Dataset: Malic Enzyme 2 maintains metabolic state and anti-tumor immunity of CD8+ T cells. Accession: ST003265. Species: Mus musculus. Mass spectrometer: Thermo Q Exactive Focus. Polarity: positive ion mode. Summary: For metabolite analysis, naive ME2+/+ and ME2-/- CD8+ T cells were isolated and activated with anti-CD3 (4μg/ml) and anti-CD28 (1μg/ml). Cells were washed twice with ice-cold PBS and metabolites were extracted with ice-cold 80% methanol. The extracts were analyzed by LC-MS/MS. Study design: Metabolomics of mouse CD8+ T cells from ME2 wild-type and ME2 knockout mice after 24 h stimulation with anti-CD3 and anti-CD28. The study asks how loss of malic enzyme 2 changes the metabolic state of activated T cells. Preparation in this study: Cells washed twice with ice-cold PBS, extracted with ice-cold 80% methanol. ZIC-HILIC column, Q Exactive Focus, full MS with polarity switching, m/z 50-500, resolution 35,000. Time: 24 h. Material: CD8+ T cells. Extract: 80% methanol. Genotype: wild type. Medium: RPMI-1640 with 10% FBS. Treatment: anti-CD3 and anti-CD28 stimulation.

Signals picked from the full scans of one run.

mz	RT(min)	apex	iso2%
352.894	14.33	2.5e5	-
374.808	14.33	2.4e5	-
219.946	14.33	2.2e5	-
416.742	14.33	2.1e5	-
454.832	14.33	2.0e5	-
488.808	14.33	1.9e5	-
254.917	14.33	1.9e5	-
514.699	14.33	1.9e5	-
196.943	14.33	1.8e5	-
119.085	14.33	1.8e5	-
510.741	14.33	1.8e5	-
194.905	14.33	1.8e5	-
472.804	14.33	1.7e5	-
189.179	14.33	1.7e5	-
336.862	14.33	1.7e5	-
320.876	14.33	1.6e5	-
478.742	14.33	1.6e5	-
98.984	14.33	1.6e5	-
237.918	14.33	1.5e5	-
354.774	14.33	1.5e5	-
336.890	14.33	1.5e5	-
222.899	14.33	1.5e5	-
260.836	14.33	1.4e5	-
776.613	14.33	1.3e5	-
218.866	14.33	1.3e5	-
172.152	14.33	1.2e5	-
287.222	14.33	1.2e5	-
674.677	14.33	1.1e5	-
188.176	14.35	1.5e6	-
298.813	14.35	1.3e6	-
162.899	14.35	1.0e6	-
316.785	14.35	9.1e5	-
212.043	14.35	7.5e5	-
292.854	14.35	5.5e5	-
177.879	14.35	5.2e5	-
372.752	14.35	4.2e5	-
476.744	14.35	4.0e5	-
278.862	14.35	3.3e5	-
414.743	14.35	2.9e5	-
676.657	14.35	2.9e5	-
576.700	14.35	2.8e5	-
332.789	14.35	2.7e5	-
374.800	14.35	2.5e5	-
356.778	14.35	2.3e5	-
138.944	14.35	2.0e5	-
86.909	14.35	2.0e5	-
470.701	14.35	1.9e5	-
578.698	14.35	1.7e5	-
158.096	14.35	1.6e5	-
492.692	14.35	1.4e5	-
318.784	14.35	1.3e5	-
258.936	14.35	1.3e5	-
405.009	14.38	1.9e6	-
605.018	14.38	1.6e6	-
584.089	14.38	1.3e6	-
642.974	14.38	9.4e5	-
431.987	14.38	6.4e5	-
442.965	14.38	5.4e5	-
354.780	14.38	5.2e5	-
216.868	14.38	5.2e5	-
680.930	14.38	5.1e5	-
250.843	14.38	4.8e5	-
194.877	14.38	4.4e5	-
300.811	14.38	3.9e5	-
436.725	14.38	2.9e5	-
357.079	14.38	2.5e5	-
638.701	14.38	2.2e5	-
414.735	14.38	2.2e5	-
560.726	14.38	1.6e5	-
460.770	14.38	1.6e5	-
664.956	14.38	1.5e5	-
398.769	14.38	1.5e5	-
438.723	14.38	1.2e5	-
574.638	14.38	1.1e5	-
394.031	14.40	1.2e6	-
84.911	14.40	5.0e5	-
204.870	14.40	4.3e5	-
422.036	14.40	2.4e5	-
741.031	14.40	2.2e5	-
416.013	14.40	1.8e5	-
589.044	14.40	1.7e5	-
325.043	14.40	1.7e5	-
112.931	14.40	1.6e5	-
622.727	14.40	1.3e5	-
702.072	14.42	2.0e6	7
740.028	14.42	6.1e5	-
222.029	14.42	5.3e5	-
73.791	14.42	3.6e5	-
542.068	14.42	2.6e5	-
724.054	14.42	2.4e5	-
102.091	14.42	1.5e5	-
94.065	14.42	1.3e5	-
166.914	14.42	1.1e5	-
378.036	14.44	2.3e6	-
415.992	14.44	6.9e5	-
174.185	14.44	5.3e5	-
400.018	14.44	4.4e5	-
686.098	14.44	4.3e5	-
278.956	14.44	4.0e5	-
113.107	14.44	3.5e5	-
338.806	14.44	2.8e5	-
234.869	14.44	2.8e5	-
746.099	14.44	2.7e5	5
316.815	14.44	2.0e5	-
135.080	14.44	1.9e5	-
349.054	14.44	1.6e5	-
398.761	14.44	1.5e5	-
123.055	14.44	1.5e5	-
239.149	14.44	1.4e5	-
358.825	14.44	1.1e5	-
362.063	14.47	8.2e5	-
489.114	14.47	8.1e5	-
377.052	14.47	7.7e5	-
163.039	14.47	6.3e5	-
335.074	14.47	6.0e5	-
282.839	14.47	5.1e5	-
182.190	14.47	4.3e5	-
115.123	14.47	4.1e5	-
159.088	14.47	3.8e5	-
141.113	14.47	3.1e5	-
70.065	14.47	2.0e5	-
89.071	14.47	1.9e5	-
220.913	14.47	1.9e5	-
279.038	14.47	1.7e5	-
178.903	14.47	1.5e5	-
144.032	14.47	1.5e5	-
538.162	14.47	1.3e5	-
89.060	14.47	1.3e5	-
184.073	14.49	2.2e6	-
78.956	14.49	1.4e6	-
339.097	14.49	6.5e5	-
362.015	14.49	3.9e5	-
138.968	14.49	2.8e5	-
87.092	14.49	2.7e5	-
139.123	14.49	2.1e5	-
75.100	14.49	2.1e5	-
614.162	14.49	1.9e5	-
97.076	14.49	1.8e5	-
114.066	14.49	1.7e5	-
222.005	14.49	1.6e5	-
83.060	14.49	1.4e5	-
447.067	14.51	2.4e6	-
324.059	14.51	1.7e6	-
346.041	14.51	1.6e6	-
196.878	14.51	1.5e6	-
180.978	14.51	1.4e6	-
361.079	14.51	1.1e6	-
202.886	14.51	8.8e5	-
218.984	14.51	7.8e5	-
177.958	14.51	6.9e5	-
242.878	14.51	6.0e5	-
195.968	14.51	5.6e5	-
414.813	14.51	5.4e5	-
237.979	14.51	5.0e5	-
220.896	14.51	3.5e5	-
104.991	14.53	1.0e6	-
198.989	14.53	2.6e5	-
518.799	14.55	2.1e6	-
256.890	14.55	7.6e5	-
260.870	14.55	7.5e5	-
660.740	14.55	6.5e5	-
354.867	14.55	6.4e5	-
398.831	14.55	6.1e5	-
182.902	14.55	5.8e5	-
160.920	14.55	3.6e5	-
236.945	14.55	3.5e5	-
164.920	14.55	3.5e5	-
242.962	14.55	3.0e5	-
200.998	14.55	2.6e5	-
330.073	14.55	2.6e5	-
420.821	14.57	1.8e6	-
436.878	14.57	1.6e6	-
638.758	14.57	1.6e6	-
324.928	14.57	1.5e6	-
556.837	14.57	1.4e6	-
796.755	14.57	1.3e6	-
496.817	14.57	1.2e6	-
98.984	14.57	1.2e6	-
442.803	14.57	1.1e6	-
938.695	14.57	1.0e6	-
916.713	14.57	9.6e5	-
562.763	14.57	7.6e5	-
774.773	14.57	6.8e5	-
206.055	14.57	6.7e5	-
376.849	14.57	6.6e5	-
346.910	14.57	6.1e5	-
894.731	14.57	6.0e5	-
386.837	14.57	6.0e5	-
474.825	14.57	5.3e5	-
654.815	14.57	5.1e5	-
534.855	14.57	5.1e5	-
420.812	14.57	4.7e5	-
464.785	14.57	4.7e5	-
802.679	14.57	3.3e5	-
217.104	14.57	3.2e5	-
222.001	14.57	2.4e5	-
840.719	14.59	2.0e6	-
818.737	14.59	1.9e6	-
264.911	14.59	1.8e6	-
384.870	14.59	1.8e6	-
982.659	14.59	1.5e6	-
676.796	14.59	1.4e6	-
144.952	14.59	1.4e6	-
960.678	14.59	1.3e6	-
758.716	14.59	1.1e6	-
540.781	14.59	9.8e5	-
286.893	14.59	8.6e5	-
364.855	14.59	8.4e5	-
586.806	14.59	8.3e5	-
504.829	14.59	7.5e5	-
624.787	14.59	7.1e5	-
496.807	14.59	5.8e5	-
183.974	14.59	4.9e5	-
460.843	14.59	3.9e5	-
750.730	14.61	2.1e6	-
710.711	14.61	1.9e6	-
728.747	14.61	1.7e6	-
608.789	14.61	1.5e6	-
322.844	14.61	1.4e6	-
344.910	14.61	1.4e6	-
928.646	14.61	1.3e6	-
732.693	14.61	1.1e6	-
360.875	14.61	1.1e6	-
606.768	14.61	1.0e6	-
616.776	14.61	1.0e6	-
714.753	14.61	1.0e6	-
218.934	14.61	9.9e5	-
164.934	14.61	9.3e5	-
322.919	14.61	9.3e5	-
830.669	14.61	9.2e5	-
794.693	14.61	9.1e5	-
406.852	14.61	8.4e5	-
508.791	14.61	7.4e5	-
715.735	14.61	6.9e5	-
346.889	14.61	6.7e5	-
572.812	14.61	6.0e5	-
692.771	14.61	5.5e5	-
878.674	14.61	5.5e5	-
870.688	14.61	5.2e5	-
164.959	14.61	5.1e5	-
300.937	14.61	4.3e5	-
383.870	14.61	3.9e5	-
895.674	14.61	3.5e5	-
745.704	14.61	3.3e5	-
743.684	14.62	1.5e5	-
748.665	14.62	1.4e5	-
450.018	14.63	2.2e6	-
510.812	14.63	1.7e6	-
630.771	14.63	1.6e6	-
652.753	14.63	1.4e6	-
772.712	14.63	1.3e6	-
674.735	14.63	1.2e6	-
736.735	14.63	1.1e6	-
488.830	14.63	1.1e6	-
390.853	14.63	1.1e6	-
892.670	14.63	7.9e5	-
240.916	14.63	7.8e5	-
636.144	14.63	6.8e5	-
655.756	14.63	6.2e5	-
748.708	14.63	6.1e5	-
748.751	14.63	3.7e5	-
472.000	14.65	2.1e6	-
532.794	14.65	2.0e6	-
494.838	14.65	1.8e6	-
634.799	14.65	1.7e6	-
428.036	14.65	1.6e6	-
166.934	14.65	1.6e6	-
614.797	14.65	1.6e6	-
346.863	14.65	1.4e6	-
247.936	14.65	1.4e6	-
554.776	14.65	1.4e6	-
672.755	14.65	1.3e6	-
636.779	14.65	1.2e6	-
612.734	14.65	1.2e6	-
269.007	14.65	1.1e6	-
516.820	14.65	9.4e5	-
716.802	14.65	7.9e5	-
613.941	14.65	7.6e5	-
450.848	14.65	7.5e5	-
490.802	14.65	7.4e5	-
594.794	14.65	6.4e5	-
740.765	14.67	2.5e5	-
679.105	14.67	2.3e6	-
412.835	14.67	2.2e6	-
232.917	14.67	2.1e6	-
368.845	14.67	2.0e6	-
576.841	14.67	1.9e6	-
266.897	14.67	1.9e6	-
269.918	14.67	1.8e6	-
350.834	14.67	1.8e6	-
448.895	14.67	1.7e6	-
694.820	14.67	1.7e6	-
658.844	14.67	1.6e6	-
776.823	14.67	1.5e6	-
486.851	14.67	1.5e6	-
210.956	14.67	1.1e6	-
554.859	14.67	9.0e5	-
800.868	14.67	8.9e5	-
598.823	14.67	8.8e5	-
374.858	14.67	7.7e5	-
434.817	14.67	7.2e5	-
718.781	14.67	7.2e5	-
456.861	14.67	7.2e5	-
389.877	14.67	7.1e5	-
493.848	14.67	6.8e5	-
404.922	14.67	6.6e5	-
742.829	14.67	4.1e5	-
745.051	14.67	1.5e5	15
254.899	14.69	2.2e6	-
740.847	14.69	1.6e6	-
718.865	14.69	1.6e6	-
636.862	14.69	1.4e6	-
494.921	14.69	1.4e6	-
303.991	14.69	1.1e6	-
200.006	14.69	1.1e6	-
248.937	14.69	9.7e5	-
740.805	14.69	4.8e5	-
739.868	14.71	1.7e5	-
743.850	14.71	1.7e5	-
374.879	14.71	2.3e6	-
221.988	14.71	1.7e6	-
314.920	14.71	1.5e6	-
575.948	14.71	1.3e6	-
567.906	14.71	1.3e6	-
352.922	14.71	1.3e6	-
596.844	14.71	1.0e6	-
746.835	14.71	1.3e5	-
485.903	14.73	1.9e6	-
555.925	14.73	1.5e6	-
391.919	14.73	1.4e6	-
515.914	14.73	1.3e6	-
798.889	14.73	1.2e6	-
576.924	14.73	1.1e6	-
748.949	14.73	5.6e5	-
409.934	14.75	2.3e6	-
595.922	14.75	2.1e6	-
723.951	14.75	1.9e6	-
658.927	14.75	1.8e6	-
515.927	14.75	1.8e6	-
186.989	14.75	1.6e6	-
527.936	14.75	1.6e6	-
477.942	14.75	1.5e6	-
704.871	14.75	1.5e6	-
478.926	14.75	1.4e6	-
578.436	14.75	1.4e6	-
650.899	14.75	1.3e6	-
739.900	14.75	1.9e5	-
742.399	14.76	1.8e5	-
784.894	14.77	2.4e6	-
638.918	14.77	2.4e6	-
575.977	14.77	2.3e6	-
597.917	14.77	2.2e6	-
473.923	14.77	2.1e6	-
474.912	14.77	1.9e6	-
366.975	14.77	1.7e6	-
458.944	14.77	1.6e6	-
781.993	14.77	1.6e6	-
269.058	14.77	1.6e6	-
772.914	14.77	1.6e6	-
690.911	14.77	1.6e6	-
731.912	14.77	1.6e6	-
743.892	14.77	1.6e6	-
664.914	14.77	1.5e6	-
566.456	14.77	1.5e6	-
418.905	14.77	1.5e6	-
844.915	14.77	1.4e6	-
496.433	14.77	1.4e6	-
677.925	14.77	1.3e6	-
559.945	14.77	1.2e6	-
539.428	14.77	1.2e6	-
560.929	14.77	9.8e5	-
742.442	14.77	8.3e5	-
742.483	14.77	7.8e5	-
747.915	14.77	6.6e5	-
744.393	14.78	1.8e5	-
444.901	14.79	2.2e6	-
578.478	14.79	1.9e6	-
738.951	14.79	1.6e6	-
590.459	14.79	1.5e6	-
582.911	14.79	1.5e6	-
537.435	14.79	1.4e6	-
210.956	14.79	6.7e5	-
609.451	14.80	2.3e6	-
486.446	14.80	1.9e6	-
673.912	14.80	1.6e6	-
814.459	14.80	1.5e6	-
744.436	14.80	1.3e6	-
637.927	14.80	1.3e6	-
187.000	14.82	2.3e6	-
719.931	14.82	2.0e6	-
493.945	14.82	2.0e6	-
796.916	14.82	1.9e6	-
720.920	14.82	1.6e6	-
568.937	14.82	1.6e6	-
575.963	14.82	1.2e6	-
855.459	14.82	1.2e6	-
744.936	14.82	9.7e5	-
748.907	14.82	9.6e5	-
820.954	14.82	9.4e5	-
742.884	14.82	7.9e5	-
